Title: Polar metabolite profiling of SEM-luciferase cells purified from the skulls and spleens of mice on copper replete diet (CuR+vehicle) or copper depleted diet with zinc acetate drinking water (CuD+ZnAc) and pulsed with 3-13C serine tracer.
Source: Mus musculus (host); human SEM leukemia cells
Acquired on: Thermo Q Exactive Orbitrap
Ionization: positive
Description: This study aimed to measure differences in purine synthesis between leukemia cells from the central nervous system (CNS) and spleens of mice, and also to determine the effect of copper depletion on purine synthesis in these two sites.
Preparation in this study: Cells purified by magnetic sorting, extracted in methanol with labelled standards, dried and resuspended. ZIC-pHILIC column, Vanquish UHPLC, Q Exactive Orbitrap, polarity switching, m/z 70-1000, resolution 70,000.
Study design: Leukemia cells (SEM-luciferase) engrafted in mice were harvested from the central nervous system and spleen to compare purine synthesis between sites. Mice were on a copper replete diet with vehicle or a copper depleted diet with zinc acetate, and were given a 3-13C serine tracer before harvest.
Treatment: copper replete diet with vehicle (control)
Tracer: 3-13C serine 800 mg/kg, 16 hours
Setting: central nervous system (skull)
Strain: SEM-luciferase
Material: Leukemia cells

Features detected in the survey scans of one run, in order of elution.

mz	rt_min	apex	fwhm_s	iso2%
191.142	4.39	1.1e5	13	-
407.161	4.39	1.0e5	10	-
202.070	4.41	5.6e5	16	-
398.955	4.41	5.4e5	11	-
209.090	4.41	4.9e5	22	-
205.119	4.41	3.9e5	16	-
173.128	4.41	3.2e5	25	-
133.098	4.41	2.9e5	24	-
204.042	4.41	2.2e5	21	-
192.065	4.41	1.9e5	18	-
102.091	4.41	1.7e5	38	-
165.017	4.41	1.6e5	34	-
366.986	4.41	1.5e5	21	-
202.118	4.41	1.5e5	16	-
72.080	4.41	1.3e5	9	-
437.348	4.41	1.2e5	7	-
204.113	4.43	6.0e5	26	-
461.181	4.43	1.6e5	26	-
84.044	4.43	1.4e5	24	-
90.055	4.43	1.4e5	31	-
255.037	4.45	6.1e5	16	-
345.071	4.45	4.8e5	11	-
132.096	4.45	4.0e5	24	-
330.046	4.45	1.9e5	9	-
326.994	4.45	1.2e5	10	-
354.988	4.45	1.1e5	8	-
87.099	4.47	8.2e5	36	-
132.106	4.47	4.6e5	24	-
201.051	4.47	3.9e5	15	-
364.971	4.47	3.5e5	24	-
204.108	4.47	3.4e5	22	-
266.080	4.47	2.4e5	11	-
186.075	4.47	2.3e5	36	-
138.121	4.47	2.1e5	29	-
791.935	4.47	1.5e5	9	-
528.040	4.49	1.1e6	17	-
301.037	4.49	1.0e6	16	-
869.916	4.49	2.3e5	8	-
319.006	4.49	2.1e5	23	-
227.136	4.49	2.1e5	40	-
350.994	4.49	1.9e5	21	-
250.982	4.49	1.9e5	30	-
204.201	4.49	1.8e5	15	-
227.099	4.49	1.7e5	56	-
261.061	4.49	1.6e5	80	-
489.332	4.49	1.6e5	13	-
350.141	4.49	1.5e5	15	-
347.061	4.49	1.5e5	14	-
158.080	4.49	1.3e5	25	-
207.122	4.49	1.2e5	8	-
254.205	4.49	1.1e5	18	-
297.123	4.49	1.1e5	16	-
228.095	4.50	6.6e5	13	-
830.876	4.50	5.4e5	23	-
217.094	4.50	3.6e5	9	-
205.119	4.50	3.5e5	7	-
420.127	4.50	2.2e5	15	-
543.998	4.50	2.0e5	8	-
114.054	4.50	2.0e5	17	-
167.081	4.50	2.0e5	21	-
136.111	4.50	1.7e5	38	-
221.089	4.50	1.7e5	10	-
381.152	4.50	1.6e5	34	-
752.374	4.50	1.3e5	9	-
134.108	4.50	1.2e5	32	-
707.508	4.50	1.1e5	9	-
210.110	4.50	1.1e5	9	-
248.143	4.52	9.6e5	21	-
76.075	4.52	9.3e5	18	-
73.076	4.52	9.0e5	6	-
101.070	4.52	7.1e5	9	-
97.076	4.52	4.8e5	8	-
90.547	4.52	4.4e5	31	-
112.086	4.52	4.3e5	8	-
140.081	4.52	3.8e5	7	-
90.546	4.52	3.5e5	36	-
132.097	4.52	3.4e5	14	-
122.071	4.52	3.3e5	17	-
137.082	4.52	2.5e5	11	-
535.057	4.52	2.4e5	16	-
136.086	4.52	2.4e5	10	-
161.037	4.52	2.3e5	36	-
832.874	4.52	2.1e5	26	-
204.044	4.52	2.0e5	9	-
113.071	4.52	1.9e5	49	-
247.160	4.52	1.9e5	13	-
156.076	4.52	1.7e5	32	-
311.026	4.52	1.6e5	14	-
412.367	4.52	1.5e5	9	-
347.081	4.52	1.4e5	5	-
473.980	4.52	1.4e5	17	-
213.096	4.52	1.4e5	13	-
210.194	4.52	1.3e5	5	-
90.657	4.52	1.3e5	32	-
250.068	4.52	1.2e5	11	-
780.558	4.52	1.2e5	8	-
483.379	4.52	1.2e5	8	-
138.115	4.54	8.0e5	37	-
436.906	4.54	4.2e5	10	-
303.064	4.54	2.9e5	29	-
